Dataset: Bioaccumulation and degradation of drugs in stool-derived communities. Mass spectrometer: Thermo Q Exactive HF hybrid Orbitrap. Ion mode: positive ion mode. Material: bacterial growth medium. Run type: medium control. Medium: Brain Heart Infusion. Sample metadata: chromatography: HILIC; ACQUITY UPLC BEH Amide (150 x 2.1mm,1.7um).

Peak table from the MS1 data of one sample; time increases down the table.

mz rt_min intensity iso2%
200.128 0.60 1.1e6 -
196.154 0.60 1.0e6 -
285.090 0.60 8.3e5 -
210.124 0.60 6.7e5 -
345.931 0.60 5.6e5 -
327.201 0.60 5.3e5 -
243.027 0.60 5.2e5 -
204.087 0.60 5.0e5 -
206.085 0.60 4.2e5 -
189.095 0.60 4.2e5 -
235.154 0.60 3.6e5 -
200.001 0.60 3.3e5 -
240.143 0.60 3.0e5 -
209.138 0.60 2.8e5 -
98.985 0.60 2.7e5 -
423.949 0.60 1.8e5 -
130.086 0.60 2.3e6 -
415.056 0.60 2.2e6 -
227.139 0.60 2.0e6 -
182.069 0.60 1.8e6 -
317.044 0.60 1.5e6 -
423.059 0.60 1.1e6 -
124.051 0.60 9.7e5 -
260.186 0.60 7.4e5 -
380.065 0.60 7.3e5 -
146.060 0.60 6.3e5 -
233.102 0.60 6.3e5 -
444.118 0.60 6.0e5 -
224.113 0.60 5.8e5 -
319.045 0.60 5.6e5 -
393.163 0.60 4.6e5 -
242.175 0.60 4.5e5 -
223.108 0.60 4.4e5 -
298.186 0.60 4.1e5 -
273.126 0.60 4.0e5 -
169.035 0.60 3.9e5 -
235.080 0.60 3.9e5 -
182.995 0.60 3.7e5 -
481.011 0.60 3.4e5 -
330.009 0.60 3.0e5 -
